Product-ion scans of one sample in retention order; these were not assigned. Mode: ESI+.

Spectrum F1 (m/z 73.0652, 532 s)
strong (>30%): 73.0651
medium (5-30%): 52.8211

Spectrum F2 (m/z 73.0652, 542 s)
strong (>30%): 73.0652
medium (5-30%): 62.9778 54.2141

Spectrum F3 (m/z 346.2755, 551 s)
strong (>30%): 304.2288 286.2181 203.1057 93.0367 75.0264
medium (5-30%): 305.2311 287.2214 204.1091 117.0728
weak (<5%): 285.1829 242.2288 230.2105 227.1421 76.0260

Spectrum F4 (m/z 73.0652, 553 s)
strong (>30%): 73.0653
medium (5-30%): 67.0472 62.5564 60.5938 57.0339 56.0502 54.8982 53.0550

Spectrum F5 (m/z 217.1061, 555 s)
strong (>30%): 217.1052 173.0803 155.0697 111.0441 69.0704
medium (5-30%): 143.0852 129.0693 111.1167 101.0596 89.0599 83.0493
weak (<5%): 147.0798 95.0856 83.0860

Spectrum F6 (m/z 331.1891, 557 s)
strong (>30%): 331.1879 285.1834 267.1737 203.1059 81.0702
medium (5-30%): 251.1785 155.1058 147.0797 109.1011 107.0854 98.9843 95.0856 91.0544 67.0547

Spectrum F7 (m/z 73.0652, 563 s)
strong (>30%): 73.0654
medium (5-30%): 67.0679 60.0796 57.1809 56.0500 54.6146 52.7817 50.7071 50.6359

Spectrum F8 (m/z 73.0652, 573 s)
strong (>30%): 73.0654
medium (5-30%): 68.9020 64.2330 60.0823 56.0502 51.6632 51.4907

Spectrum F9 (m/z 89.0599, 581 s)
strong (>30%): 72.0448
medium (5-30%): 72.0812 61.0288

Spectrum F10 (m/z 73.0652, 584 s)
strong (>30%): 73.0652
medium (5-30%): 65.3925 62.8639 56.5065 53.0078 50.2228

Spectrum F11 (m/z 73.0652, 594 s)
strong (>30%): 73.0653
medium (5-30%): 70.0236 59.6187 52.0469 50.6353

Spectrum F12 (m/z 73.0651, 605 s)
strong (>30%): 73.0653
medium (5-30%): 70.2648 69.6649 59.8506 57.5516

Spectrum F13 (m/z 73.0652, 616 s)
strong (>30%): 73.0652
medium (5-30%): 63.3086 62.6610 62.5923 51.0830 50.8033

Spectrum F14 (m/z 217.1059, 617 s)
strong (>30%): 217.1047 173.0802 155.0698 129.0692 111.0440 69.0705
medium (5-30%): 129.0544 125.9155 125.0967 111.1171 101.0596 90.0224 89.0602 83.0495

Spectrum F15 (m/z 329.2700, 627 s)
strong (>30%): 187.1111 75.0265
medium (5-30%): 304.2292 269.1890 227.1425 188.1144 117.0729 93.0369
weak (<5%): 286.2188 213.1269 199.1109

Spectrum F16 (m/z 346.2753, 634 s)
strong (>30%): 304.2291 286.2188 75.0265
medium (5-30%): 305.2320 287.2214 117.0729 93.0369
weak (<5%): 242.2291 230.2111

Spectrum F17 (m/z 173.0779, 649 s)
strong (>30%): 173.0782
medium (5-30%): 131.0851 118.9752 111.9987 109.1012 100.1119 67.0547 56.9413

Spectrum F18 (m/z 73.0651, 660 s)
strong (>30%): 73.0653
medium (5-30%): 57.5198 51.4888 50.6359

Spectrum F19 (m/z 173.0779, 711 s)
strong (>30%): 173.0784 149.0230
medium (5-30%): 135.1012 131.0853 113.9313

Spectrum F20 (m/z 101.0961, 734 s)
strong (>30%): 59.0610
medium (5-30%): 85.0947 74.0968 66.1094 53.2128 52.7265 50.6356

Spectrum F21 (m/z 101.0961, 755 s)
strong (>30%): 59.0610
medium (5-30%): 96.0892 72.9168 58.0657

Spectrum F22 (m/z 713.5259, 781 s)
strong (>30%): 368.2571
medium (5-30%): 471.7571 369.2636 343.8918 329.2151 152.8677 90.0183 76.9952

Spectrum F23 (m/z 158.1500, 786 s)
strong (>30%): 158.1535
medium (5-30%): 149.9874 102.0913 65.0779

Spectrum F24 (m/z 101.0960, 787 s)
strong (>30%): 59.0610
medium (5-30%): 92.1849 90.2817 65.2078 58.0656 52.5845 51.9773 50.6366

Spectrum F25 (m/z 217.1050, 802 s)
strong (>30%): 217.1042
medium (5-30%): 173.0801 155.0701 111.0444
weak (<5%): 90.0193

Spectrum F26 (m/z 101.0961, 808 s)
strong (>30%): 59.0610
medium (5-30%): 72.9164 71.8821 60.0450

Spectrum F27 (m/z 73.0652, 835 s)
strong (>30%): 73.0652
medium (5-30%): 68.7324 66.6403 63.8864 62.5609 60.2611 56.0499

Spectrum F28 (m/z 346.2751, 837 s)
strong (>30%): 304.2290 286.2186 75.0265
medium (5-30%): 305.2317 287.2212 230.2107 117.0729 93.0368
weak (<5%): 242.2287

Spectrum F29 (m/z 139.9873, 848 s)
strong (>30%): 116.9717 100.9335 98.9616 95.0860 85.0763 79.0545 74.0967 58.0658

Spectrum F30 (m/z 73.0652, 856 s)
strong (>30%): 73.0652
medium (5-30%): 70.6386 60.2628 56.0501 52.5406

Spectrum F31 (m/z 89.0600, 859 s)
strong (>30%): 72.0811 72.0449 61.0288 56.9654
medium (5-30%): 89.0600

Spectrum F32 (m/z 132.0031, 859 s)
strong (>30%): 117.9594 115.9640 97.0097 89.0022 88.0045
medium (5-30%): 98.9615 98.0074
weak (<5%): 116.9727 113.9636 100.0143 78.9994 72.9376

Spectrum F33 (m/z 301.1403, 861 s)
strong (>30%): 237.9075 219.8967
medium (5-30%): 301.1403 254.8876 236.9498 236.8777 218.9106 208.9546 206.8885 164.0689 148.8089 112.8957 90.0191 84.9601

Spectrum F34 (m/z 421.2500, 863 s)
strong (>30%): 357.2075 339.1960 337.1811
medium (5-30%): 375.2170 358.2098 355.1926 266.9580 248.9472 171.1375 116.9312 81.0704

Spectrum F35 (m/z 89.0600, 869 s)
strong (>30%): 72.0812 72.0450
medium (5-30%): 61.0290 56.9653

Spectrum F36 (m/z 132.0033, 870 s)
strong (>30%): 115.9640 113.9636 97.0097 88.0046 72.9376
medium (5-30%): 117.9595 98.0074 90.9480 89.0022
weak (<5%): 116.9729 114.9655 98.9615 78.9995 73.0652

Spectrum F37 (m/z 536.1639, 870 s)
strong (>30%): 299.0602 281.0509 149.0448
medium (5-30%): 437.8041 344.9759 167.0555 154.8813 73.0472 69.8960

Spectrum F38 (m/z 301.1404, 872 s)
strong (>30%): 301.1394 254.8882 237.9066 236.8772 219.8974 218.8675 206.8876
medium (5-30%): 237.8820 226.8949 224.8983 219.8661 208.8825 125.9557 113.9635

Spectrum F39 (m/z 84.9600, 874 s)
strong (>30%): 84.9600 56.9654
medium (5-30%): 67.0549 67.0169

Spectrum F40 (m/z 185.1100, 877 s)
strong (>30%): 125.9860 117.9796 99.9693 84.9600
medium (5-30%): 167.0982 161.9692 143.9963 143.9585 143.0631 116.9718 115.9636 114.9562 113.9636 98.9614

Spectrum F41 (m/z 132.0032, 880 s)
strong (>30%): 115.9640 113.9636 88.0045 72.9376
medium (5-30%): 117.9594 98.0073 97.0097 90.9479 89.0022 73.0653

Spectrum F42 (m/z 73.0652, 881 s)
strong (>30%): 73.0651 56.0501
medium (5-30%): 67.4137 60.2605

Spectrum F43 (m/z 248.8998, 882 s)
strong (>30%): 226.9221 224.9263 161.0953
medium (5-30%): 225.8857 206.9160 160.1243 118.0778 114.0912
weak (<5%): 224.9473 224.9051 221.0462 208.9123 198.9287 144.9940

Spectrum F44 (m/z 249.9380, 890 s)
strong (>30%): 226.9223 224.9269 161.0957 149.0230
medium (5-30%): 226.9547 208.9421 208.9122 198.9280 194.9402 160.1242 155.9738 137.9639 118.0775 59.0496

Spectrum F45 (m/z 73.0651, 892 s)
strong (>30%): 73.0652 56.0500
medium (5-30%): 60.5203 59.9679 58.3453 55.0548 50.3449

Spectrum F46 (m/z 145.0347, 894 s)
strong (>30%): 122.0190
medium (5-30%): 126.9717 121.9662 104.0087 103.9557 100.1123 84.9599 78.9975
weak (<5%): 85.9458

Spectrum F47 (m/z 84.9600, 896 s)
strong (>30%): 84.9601 56.9655
medium (5-30%): 67.0547 67.0170 66.0426

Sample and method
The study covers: Bacteria, Fungi
Acquired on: Q Exactive Plus
Material: building material coupon swab
Setting: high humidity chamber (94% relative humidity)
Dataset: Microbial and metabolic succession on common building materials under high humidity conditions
